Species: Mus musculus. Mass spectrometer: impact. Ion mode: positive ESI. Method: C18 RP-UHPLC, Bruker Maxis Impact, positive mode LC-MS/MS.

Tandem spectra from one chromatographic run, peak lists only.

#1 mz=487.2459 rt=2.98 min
{"peaks": [[129.1019, 127], [136.0757, 999], [137.0790, 96], [147.0442, 114], [181.0979, 143], [226.1195, 131], [240.1357, 76], [292.1312, 120], [390.1687, 126], [407.1952, 127]]}

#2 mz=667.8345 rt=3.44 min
{"peaks": [[86.0976, 355], [169.1357, 833], [173.1296, 386], [197.1306, 635], [245.1291, 311], [326.1748, 999], [475.2195, 327], [542.7555, 449], [543.2577, 322], [570.2983, 368]]}

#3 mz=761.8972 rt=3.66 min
{"peaks": [[199.1090, 108], [217.1341, 182], [227.1050, 254], [245.1295, 130], [268.1667, 96], [344.1851, 999], [345.1882, 263], [491.2521, 90], [588.3075, 323], [589.3101, 184]]}

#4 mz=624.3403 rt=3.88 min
{"peaks": [[116.0713, 31], [217.0833, 31], [477.9923, 46], [540.0099, 117], [558.0209, 36], [622.0341, 999]]}

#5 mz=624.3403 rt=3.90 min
{"peaks": [[110.0720, 34], [116.0709, 54], [189.0888, 35], [217.0843, 57], [477.9938, 40], [540.0103, 114], [558.0216, 38], [622.0338, 999]]}

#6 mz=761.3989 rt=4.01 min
{"peaks": [[244.1305, 999], [323.1727, 430], [380.1756, 324], [392.1955, 563], [397.1667, 296], [410.2047, 350], [485.2459, 335], [640.3685, 314], [682.3548, 307], [682.8543, 280]]}

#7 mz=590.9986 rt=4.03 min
{"peaks": [[136.0775, 65], [229.1545, 49], [337.2525, 58], [462.2708, 43], [518.2360, 40], [536.2375, 153], [554.2497, 999], [555.2533, 108], [572.2599, 304], [573.2666, 75]]}

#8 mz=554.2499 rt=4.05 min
{"peaks": [[183.1504, 120], [211.1458, 183], [229.1564, 308], [230.1605, 37], [324.2303, 46], [518.2297, 53], [536.2399, 317], [537.2405, 72], [552.3778, 41], [554.2495, 999]]}

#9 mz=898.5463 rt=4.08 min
{"peaks": [[199.1459, 44], [342.1841, 60], [455.2682, 84], [504.2838, 40], [601.3391, 999], [602.3414, 351], [603.3437, 57], [700.4053, 76], [752.4761, 48], [898.5475, 168]]}

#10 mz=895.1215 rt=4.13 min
{"peaks": [[295.1440, 239], [323.1741, 534], [392.1966, 767], [395.2334, 240], [410.2077, 514], [491.2649, 275], [526.2775, 287], [640.3712, 999], [641.3730, 351], [685.8344, 225]]}

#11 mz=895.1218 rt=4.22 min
{"peaks": [[229.1568, 477], [323.1749, 475], [392.1938, 612], [393.1833, 335], [395.2353, 359], [410.2079, 479], [491.2654, 355], [526.2778, 359], [640.3705, 999], [641.3644, 611]]}

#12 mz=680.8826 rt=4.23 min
{"peaks": [[70.0656, 55], [110.0720, 81], [171.0779, 51], [189.0881, 81], [217.0834, 177], [229.1564, 999], [230.1596, 121], [251.1527, 59], [316.1523, 56], [559.2421, 52]]}

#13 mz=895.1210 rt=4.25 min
{"peaks": [[229.1570, 999], [323.1727, 516], [392.1973, 579], [393.1849, 373], [410.2058, 352], [491.2632, 367], [640.3704, 986], [641.3630, 966], [685.8284, 391], [883.4434, 338]]}

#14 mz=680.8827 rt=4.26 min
{"peaks": [[70.0658, 75], [110.0723, 121], [171.0780, 62], [183.1509, 65], [189.0887, 85], [217.0842, 211], [229.1566, 999], [230.1608, 150], [251.1523, 102], [316.1535, 65]]}

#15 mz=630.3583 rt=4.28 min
{"peaks": [[70.0654, 62], [110.0715, 157], [187.1090, 307], [215.1041, 95], [229.1565, 999], [230.1596, 145], [251.1498, 84], [344.1489, 81], [458.1927, 105], [571.2752, 73]]}

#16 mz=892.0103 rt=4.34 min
{"peaks": [[136.0768, 647], [169.1349, 223], [181.0976, 420], [183.1504, 244], [211.1449, 229], [292.1298, 999], [342.2415, 446], [421.1737, 718], [681.4221, 309], [892.0082, 586]]}

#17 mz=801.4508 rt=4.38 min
{"peaks": [[337.2529, 230], [462.2708, 999], [463.2720, 337], [464.2819, 88], [480.2816, 236], [498.2885, 149], [500.2165, 114], [520.2774, 120], [534.2025, 96], [554.2441, 183]]}

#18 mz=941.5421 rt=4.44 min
{"peaks": [[136.0765, 583], [181.0992, 304], [197.1300, 200], [231.1724, 236], [292.1298, 999], [421.1755, 707], [441.3102, 341], [730.3788, 199], [730.9590, 238], [941.5418, 839]]}

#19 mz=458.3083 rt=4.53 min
{"peaks": [[70.0657, 222], [110.0715, 146], [166.0627, 166], [183.1508, 206], [223.1570, 219], [234.1250, 236], [251.1524, 999], [252.1558, 150], [364.2370, 577], [376.2008, 381]]}

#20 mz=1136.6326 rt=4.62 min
{"peaks": [[147.0768, 92], [260.1621, 114], [342.1852, 101], [455.2689, 133], [504.2869, 84], [601.3394, 999], [602.3434, 336], [638.3569, 82], [700.4080, 78], [1032.6130, 107]]}

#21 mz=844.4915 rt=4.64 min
{"peaks": [[183.1501, 393], [187.1453, 999], [211.1453, 406], [215.1408, 407], [245.1879, 149], [342.2410, 888], [343.2442, 216], [431.2147, 147], [552.3766, 109], [844.4891, 179]]}

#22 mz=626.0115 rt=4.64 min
{"peaks": [[183.1510, 40], [188.0718, 82], [205.1012, 50], [292.1308, 66], [477.9927, 47], [540.0043, 38], [541.0135, 73], [622.0307, 156], [623.0370, 999], [624.0378, 188]]}

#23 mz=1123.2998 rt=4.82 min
{"peaks": [[260.1622, 94], [340.1640, 132], [342.1841, 86], [455.2702, 136], [601.3390, 999], [602.3420, 377], [638.3574, 125], [700.4081, 79], [1032.6177, 154], [1033.6196, 108]]}

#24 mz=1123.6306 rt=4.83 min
{"peaks": [[260.1620, 96], [340.1635, 126], [342.1834, 114], [455.2690, 106], [601.3392, 999], [602.3397, 352], [638.3532, 124], [700.4067, 90], [1032.6150, 185], [1033.6219, 98]]}

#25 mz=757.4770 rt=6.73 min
{"peaks": [[406.5017, 51], [757.4743, 999]]}

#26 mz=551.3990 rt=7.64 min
{"peaks": [[131.0015, 174], [149.0119, 233], [197.1206, 332], [206.1255, 309], [243.1439, 173], [319.1968, 153], [337.2072, 757], [338.2101, 160], [374.2603, 999], [374.7618, 529]]}

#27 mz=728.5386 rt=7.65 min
{"peaks": [[197.1206, 64], [206.1255, 61], [243.1443, 53], [337.2069, 80], [374.2599, 842], [374.7618, 434], [375.2635, 127], [377.2686, 999], [378.2718, 166]]}

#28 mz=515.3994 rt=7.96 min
{"peaks": [[112.0283, 139], [223.0486, 255], [231.1452, 472], [313.2078, 203], [331.2178, 464], [350.2599, 999], [350.7628, 452], [351.2594, 176], [387.2440, 236], [405.2516, 123]]}

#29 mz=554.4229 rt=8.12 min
{"peaks": [[112.0274, 107], [207.1331, 121], [223.0498, 83], [244.1530, 358], [339.2239, 461], [340.2258, 117], [357.2323, 194], [376.2758, 999], [376.7776, 451], [377.2778, 156]]}

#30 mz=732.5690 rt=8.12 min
{"peaks": [[376.2757, 180], [376.7775, 95], [379.2842, 999], [380.2877, 160]]}

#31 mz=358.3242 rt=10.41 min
{"peaks": [[161.0945, 52], [163.1097, 35], [203.1427, 188], [205.1594, 92], [217.1610, 44], [219.1745, 999], [220.1765, 62], [245.1916, 34], [273.2209, 153], [343.3013, 114]]}

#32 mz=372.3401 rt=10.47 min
{"peaks": [[217.1584, 240], [218.1629, 54], [232.1820, 61], [233.1902, 999], [234.1923, 152]]}
